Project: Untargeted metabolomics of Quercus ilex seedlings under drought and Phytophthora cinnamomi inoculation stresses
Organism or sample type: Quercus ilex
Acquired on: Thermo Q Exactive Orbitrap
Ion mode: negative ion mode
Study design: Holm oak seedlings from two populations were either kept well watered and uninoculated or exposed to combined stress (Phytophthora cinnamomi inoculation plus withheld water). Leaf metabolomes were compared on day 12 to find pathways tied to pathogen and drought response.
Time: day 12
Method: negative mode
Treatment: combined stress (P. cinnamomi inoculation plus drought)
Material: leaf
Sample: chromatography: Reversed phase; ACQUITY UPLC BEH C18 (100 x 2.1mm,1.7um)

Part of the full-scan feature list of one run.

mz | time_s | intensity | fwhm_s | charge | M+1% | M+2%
535.094 | 46 | 9.4e5 | 4 | - | - | -
217.016 | 46 | 7.9e5 | 6 | - | - | -
343.067 | 46 | 4.8e6 | 7 | 1 | 15 | 4
251.077 | 46 | 4.5e6 | 7 | 1 | 11 | -
441.045 | 46 | 1.1e6 | 5 | 1 | 22 | -
128.031 | 47 | 9.8e5 | 5 | - | - | -
349.054 | 47 | 8.1e5 | 5 | - | - | -
128.039 | 47 | 7.7e5 | 6 | - | - | -
275.038 | 47 | 2.1e6 | 9 | 1 | 9 | -
204.088 | 47 | 9.7e5 | 7 | - | - | -
186.041 | 47 | 8.1e5 | 9 | - | - | -
78.959 | 48 | 4.7e6 | 1 | - | - | -
290.088 | 48 | 3.6e6 | 9 | 1 | 14 | -
100.933 | 48 | 3.0e6 | 3 | - | - | -
130.039 | 48 | 1.3e6 | 10 | - | - | -
247.994 | 48 | 5.0e6 | 7 | 1 | 6 | -
196.023 | 48 | 4.8e6 | 11 | 1 | 7 | -
160.061 | 48 | 2.9e6 | 11 | - | - | -
257.078 | 48 | 2.7e6 | 5 | 1 | 16 | -
279.060 | 48 | 2.6e6 | 4 | 1 | 11 | -
308.098 | 48 | 1.2e6 | 6 | 1 | 16 | -
272.958 | 48 | 1.1e6 | 7 | - | - | -
616.052 | 48 | 9.2e5 | 7 | - | - | -
391.031 | 48 | 7.9e5 | 8 | - | - | -
133.050 | 49 | 6.0e6 | 5 | 1 | 6 | -
227.960 | 49 | 2.6e6 | 4 | - | - | -
112.982 | 49 | 2.1e6 | 10 | - | - | -
142.051 | 49 | 1.7e6 | 1 | - | - | -
372.104 | 49 | 9.5e5 | 4 | 1 | 19 | -
96.960 | 49 | 7.6e6 | 11 | - | - | -
115.003 | 49 | 4.0e6 | 7 | - | - | -
100.934 | 49 | 3.1e6 | 8 | - | - | -
341.039 | 49 | 1.2e6 | 7 | - | - | -
329.088 | 50 | 2.1e6 | 10 | - | - | -
126.936 | 50 | 3.5e6 | 5 | - | - | -
142.051 | 50 | 2.7e6 | 3 | - | - | -
289.068 | 50 | 1.5e6 | 7 | - | - | -
243.062 | 51 | 2.1e6 | 9 | - | - | -
82.946 | 51 | 8.0e5 | 5 | - | - | -
133.051 | 51 | 3.0e6 | 5 | - | - | -
128.933 | 51 | 2.2e6 | 5 | - | - | -
173.082 | 52 | 2.2e6 | 11 | - | - | -
73.029 | 52 | 1.3e6 | 9 | - | - | -
187.025 | 52 | 4.6e6 | 10 | 1 | 11 | -
130.051 | 52 | 1.9e6 | 12 | 1 | 7 | -
295.103 | 53 | 4.0e6 | 26 | - | - | -
300.025 | 53 | 2.3e6 | 7 | - | - | -
381.067 | 54 | 9.2e5 | 9 | 1 | 14 | -
383.122 | 54 | 8.2e5 | 5 | 1 | 20 | -
205.035 | 54 | 3.9e6 | 10 | 1 | 9 | -
175.025 | 54 | 2.6e6 | 10 | - | - | -
147.030 | 54 | 2.9e6 | 10 | - | - | -
248.054 | 55 | 2.7e6 | 8 | 1 | 12 | -
342.119 | 55 | 1.3e6 | 16 | - | - | -
532.551 | 55 | 3.2e6 | 14 | - | - | -
581.037 | 55 | 9.5e5 | 10 | 2 | 56 | -
167.035 | 55 | 9.6e5 | 15 | - | - | -
532.049 | 56 | 6.0e6 | 13 | 1 | 20 | -
236.978 | 56 | 2.7e6 | 9 | 1 | 5 | -
214.996 | 56 | 2.3e6 | 9 | - | - | -
185.006 | 56 | 1.2e6 | 9 | - | - | -
237.007 | 56 | 1.2e6 | 10 | - | - | -
216.944 | 56 | 1.2e6 | 9 | - | - | -
261.942 | 56 | 8.7e5 | 9 | - | - | -
129.019 | 57 | 1.5e6 | 20 | 1 | 7 | -
142.051 | 57 | 2.3e6 | 5 | - | - | -
78.959 | 57 | 4.9e6 | 2 | - | - | -
100.934 | 58 | 2.7e6 | 2 | - | - | -
253.093 | 58 | 5.8e6 | 16 | - | - | -
78.959 | 59 | 6.0e6 | 2 | - | - | -
112.982 | 59 | 2.0e6 | 10 | - | - | -
327.036 | 60 | 1.4e6 | 10 | 1 | 16 | -
113.989 | 60 | 6.6e6 | 7 | - | - | -
200.056 | 61 | 4.0e6 | 22 | 1 | 10 | -
100.934 | 61 | 3.0e6 | 3 | - | - | -
112.982 | 61 | 2.0e6 | 11 | - | - | -
133.014 | 62 | 2.5e6 | 4 | - | - | -
125.024 | 63 | 5.6e6 | 2 | - | - | -
123.009 | 63 | 2.9e6 | 7 | - | - | -
337.020 | 63 | 1.7e6 | 12 | 1 | 18 | -
347.021 | 63 | 1.3e6 | 4 | - | - | -
266.991 | 64 | 6.5e6 | 13 | 1 | 9 | -
166.998 | 64 | 4.6e6 | 10 | - | - | -
339.035 | 64 | 2.6e6 | 12 | 1 | 15 | -
288.973 | 64 | 1.6e6 | 12 | 1 | 11 | -
361.077 | 64 | 7.6e5 | 13 | - | - | -
185.009 | 64 | 1.9e6 | 13 | - | - | -
237.001 | 64 | 9.8e5 | 12 | - | - | -
264.975 | 64 | 8.3e5 | 13 | - | - | -
313.936 | 65 | 1.2e6 | 13 | - | - | -
78.959 | 65 | 5.7e6 | 2 | - | - | -
100.934 | 65 | 2.8e6 | 8 | - | - | -
147.030 | 65 | 1.7e6 | 20 | - | - | -
113.989 | 66 | 6.8e6 | 6 | - | - | -
551.034 | 69 | 9.4e5 | 15 | - | - | -
147.066 | 69 | 1.4e6 | 9 | - | - | -
125.024 | 70 | 5.5e6 | 5 | - | - | -
550.031 | 70 | 4.1e6 | 14 | 2 | 62 | -
101.024 | 70 | 1.2e6 | 5 | - | - | -
100.934 | 71 | 2.2e6 | 2 | - | - | -
